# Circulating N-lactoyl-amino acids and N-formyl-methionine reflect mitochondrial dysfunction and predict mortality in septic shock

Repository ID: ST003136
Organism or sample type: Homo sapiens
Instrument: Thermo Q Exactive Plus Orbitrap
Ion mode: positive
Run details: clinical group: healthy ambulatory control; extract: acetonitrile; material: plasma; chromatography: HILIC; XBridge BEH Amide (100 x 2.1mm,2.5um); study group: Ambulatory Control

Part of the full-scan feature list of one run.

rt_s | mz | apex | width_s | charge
277 | 299.986 | 6.8e4 | 7 | -
277 | 245.037 | 5.9e4 | 16 | -
277 | 195.121 | 5.1e4 | 28 | -
278 | 356.141 | 7.9e4 | 14 | -
278 | 104.094 | 7.2e4 | 13 | -
278 | 118.789 | 6.4e4 | 8 | -
278 | 291.973 | 5.5e4 | 7 | -
279 | 260.149 | 3.8e5 | 5 | -
279 | 273.121 | 2.1e5 | 5 | -
279 | 565.274 | 1.9e5 | 5 | -
279 | 320.229 | 1.3e5 | 5 | -
279 | 135.081 | 8.0e4 | 14 | -
279 | 334.159 | 7.6e4 | 7 | -
279 | 343.222 | 7.0e4 | 6 | -
279 | 96.922 | 6.3e4 | 10 | -
279 | 124.039 | 6.3e4 | 49 | -
279 | 339.038 | 6.3e4 | 10 | -
279 | 136.062 | 5.6e4 | 18 | -
280 | 182.058 | 6.1e5 | 6 | -
280 | 448.196 | 1.8e5 | 7 | -
280 | 328.139 | 1.2e5 | 7 | -
280 | 168.946 | 1.0e5 | 6 | -
280 | 478.207 | 9.8e4 | 7 | -
280 | 350.121 | 8.9e4 | 11 | -
280 | 157.975 | 8.1e4 | 14 | -
280 | 117.390 | 6.9e4 | 8 | -
280 | 199.180 | 6.7e4 | 33 | -
280 | 82.065 | 6.2e4 | 8 | -
280 | 113.071 | 6.2e4 | 26 | -
280 | 70.065 | 5.7e4 | 6 | -
280 | 329.005 | 5.6e4 | 22 | -
280 | 78.956 | 3.8e4 | 23 | -
282 | 152.068 | 7.1e5 | 6 | -
282 | 88.076 | 4.5e5 | 7 | -
282 | 203.150 | 4.1e5 | 8 | -
282 | 118.044 | 3.3e5 | 7 | -
282 | 118.129 | 2.0e5 | 11 | -
282 | 317.056 | 1.4e5 | 14 | -
282 | 143.163 | 9.8e4 | 8 | -
282 | 212.074 | 8.9e4 | 6 | -
282 | 189.069 | 8.1e4 | 8 | -
282 | 206.067 | 6.8e4 | 26 | -
283 | 188.139 | 2.1e5 | 4 | -
283 | 134.117 | 1.5e5 | 11 | -
283 | 490.990 | 1.5e5 | 4 | -
283 | 145.050 | 9.1e4 | 8 | -
284 | 177.134 | 3.6e5 | 12 | -
284 | 98.096 | 3.6e5 | 6 | -
284 | 449.005 | 2.0e5 | 8 | -
284 | 104.120 | 7.3e4 | 12 | -
284 | 103.530 | 5.8e4 | 6 | -
284 | 104.689 | 4.8e4 | 5 | -
284 | 87.055 | 3.2e4 | 7 | -
285 | 91.054 | 6.0e5 | 4 | 1
285 | 258.108 | 1.9e5 | 5 | -
285 | 126.066 | 1.7e5 | 6 | -
285 | 260.053 | 9.7e4 | 6 | -
285 | 431.066 | 8.1e4 | 6 | -
285 | 614.104 | 6.1e4 | 6 | -
285 | 227.079 | 3.2e4 | 6 | -
286 | 433.031 | 8.9e5 | 8 | 1
286 | 95.049 | 7.1e5 | 7 | -
286 | 226.045 | 6.8e5 | 8 | 1
286 | 244.079 | 5.8e5 | 12 | 1
286 | 243.984 | 3.1e5 | 10 | -
286 | 616.070 | 2.3e5 | 7 | -
286 | 220.037 | 1.7e5 | 7 | -
286 | 815.083 | 1.3e5 | 6 | -
286 | 185.004 | 1.3e5 | 8 | -
286 | 103.054 | 1.3e5 | 7 | -
286 | 103.050 | 1.2e5 | 18 | -
286 | 821.092 | 1.1e5 | 7 | -
286 | 277.212 | 8.6e4 | 5 | -
286 | 223.055 | 6.6e4 | 7 | -
286 | 146.060 | 6.0e4 | 11 | -
286 | 389.067 | 5.7e4 | 5 | -
286 | 237.087 | 5.6e4 | 14 | -
286 | 109.065 | 5.2e4 | 6 | -
286 | 170.092 | 4.9e4 | 11 | -
286 | 201.160 | 4.4e4 | 5 | -
286 | 265.116 | 4.2e4 | 5 | -
286 | 387.102 | 4.2e4 | 5 | -
286 | 115.087 | 4.0e4 | 13 | -
286 | 330.097 | 3.9e4 | 8 | -
286 | 431.164 | 3.8e4 | 5 | -
286 | 87.977 | 3.8e4 | 7 | -
286 | 184.046 | 3.1e4 | 7 | -
288 | 228.010 | 9.3e5 | 10 | 1
288 | 427.023 | 7.6e5 | 8 | 1
288 | 307.026 | 7.6e5 | 7 | -
288 | 799.110 | 7.2e5 | 6 | 1
288 | 349.073 | 3.6e5 | 6 | 1
288 | 118.065 | 3.4e5 | 6 | -
288 | 286.128 | 2.6e5 | 5 | -
288 | 121.065 | 2.5e5 | 6 | -
288 | 306.030 | 2.1e5 | 7 | -
288 | 183.078 | 2.1e5 | 6 | -
288 | 843.073 | 2.0e5 | 7 | 1
288 | 638.052 | 2.0e5 | 7 | -
288 | 206.028 | 1.9e5 | 6 | -
288 | 107.049 | 1.6e5 | 7 | -
288 | 137.060 | 1.3e5 | 5 | -
288 | 385.003 | 9.5e4 | 7 | -
288 | 594.088 | 8.1e4 | 5 | -
288 | 348.077 | 7.3e4 | 5 | -
288 | 194.102 | 7.2e4 | 13 | -
288 | 260.160 | 6.4e4 | 6 | -
288 | 612.139 | 6.1e4 | 6 | -
288 | 222.002 | 5.8e4 | 8 | -
288 | 512.047 | 5.5e4 | 5 | -
288 | 331.062 | 5.4e4 | 6 | -
288 | 397.122 | 4.8e4 | 5 | -
288 | 141.041 | 4.8e4 | 12 | -
288 | 348.068 | 4.2e4 | 7 | -
288 | 164.070 | 4.2e4 | 5 | -
288 | 572.235 | 4.1e4 | 9 | -
288 | 269.037 | 3.8e4 | 5 | -
288 | 375.098 | 3.6e4 | 6 | -
288 | 334.137 | 3.5e4 | 6 | -
288 | 100.039 | 3.4e4 | 6 | -
288 | 634.121 | 3.2e4 | 5 | -
288 | 442.997 | 3.2e4 | 7 | -
289 | 391.101 | 7.1e5 | 6 | -
289 | 408.073 | 2.5e5 | 5 | -
289 | 90.091 | 2.1e5 | 8 | -
289 | 390.105 | 1.7e5 | 6 | -
289 | 241.079 | 1.7e5 | 6 | -
289 | 495.075 | 1.7e5 | 6 | 1
289 | 407.075 | 1.6e5 | 7 | -
289 | 613.094 | 1.5e5 | 5 | -
289 | 323.000 | 1.4e5 | 8 | -
289 | 197.053 | 1.4e5 | 5 | -
289 | 269.161 | 1.1e5 | 5 | -
289 | 385.070 | 1.1e5 | 5 | -
289 | 194.045 | 9.9e4 | 7 | -
289 | 216.027 | 9.6e4 | 7 | -
289 | 494.079 | 9.5e4 | 8 | -
289 | 196.108 | 9.4e4 | 5 | -
289 | 181.046 | 8.4e4 | 7 | -
289 | 289.071 | 6.9e4 | 5 | -
289 | 365.047 | 6.8e4 | 6 | -
289 | 92.037 | 5.0e4 | 19 | -
289 | 632.043 | 4.9e4 | 7 | -
289 | 276.180 | 4.7e4 | 5 | -
289 | 201.066 | 3.6e4 | 9 | -
289 | 157.061 | 3.4e4 | 7 | -
289 | 511.049 | 3.4e4 | 6 | -
289 | 327.008 | 3.4e4 | 7 | -
289 | 261.076 | 3.2e4 | 8 | -
290 | 245.948 | 2.0e5 | 4 | -
290 | 464.191 | 1.5e5 | 7 | -
290 | 223.966 | 6.7e4 | 6 | -
290 | 103.087 | 5.0e4 | 5 | -
290 | 197.026 | 4.0e4 | 5 | -
290 | 110.060 | 3.9e4 | 9 | -
291 | 72.082 | 5.0e5 | 5 | 1
291 | 316.982 | 4.4e5 | 4 | -
291 | 136.043 | 3.3e5 | 8 | -
291 | 72.083 | 1.9e5 | 4 | -
291 | 337.109 | 1.3e5 | 6 | -
291 | 169.058 | 1.1e5 | 11 | -
291 | 434.181 | 1.1e5 | 7 | -
291 | 98.071 | 1.0e5 | 21 | -
291 | 170.079 | 1.0e5 | 6 | -
291 | 319.063 | 9.1e4 | 5 | -
291 | 198.021 | 8.0e4 | 8 | -
291 | 408.179 | 6.5e4 | 6 | -
291 | 360.112 | 6.5e4 | 11 | -
291 | 266.105 | 3.7e4 | 6 | -
292 | 74.024 | 4.4e5 | 6 | -
292 | 273.018 | 4.0e5 | 8 | -
292 | 162.050 | 3.5e5 | 8 | -
292 | 817.040 | 2.0e5 | 7 | -
292 | 201.984 | 2.0e5 | 9 | -
292 | 337.142 | 1.3e5 | 9 | -
292 | 307.096 | 1.1e5 | 7 | -
292 | 96.081 | 1.0e5 | 7 | -
292 | 493.513 | 8.8e4 | 6 | -
292 | 546.029 | 8.5e4 | 6 | -
292 | 234.027 | 7.5e4 | 6 | -
292 | 134.081 | 7.4e4 | 8 | -
292 | 222.097 | 7.2e4 | 11 | -
292 | 305.064 | 5.7e4 | 7 | -
292 | 191.103 | 5.4e4 | 7 | -
292 | 101.060 | 5.1e4 | 8 | -
292 | 89.071 | 4.6e4 | 18 | -
292 | 81.053 | 4.4e4 | 11 | -
292 | 93.021 | 4.1e4 | 12 | -
293 | 493.130 | 6.5e5 | 6 | -
293 | 795.059 | 4.1e5 | 6 | 1
293 | 618.144 | 3.3e5 | 5 | -
293 | 212.103 | 3.0e5 | 5 | -
293 | 585.555 | 2.9e5 | 5 | -
293 | 98.035 | 2.4e5 | 8 | -
293 | 670.044 | 2.2e5 | 7 | 1
293 | 315.127 | 2.1e5 | 6 | -
293 | 596.546 | 1.9e5 | 5 | -
293 | 115.061 | 1.8e5 | 9 | -
293 | 228.098 | 1.6e5 | 6 | -
293 | 400.028 | 1.4e5 | 7 | -
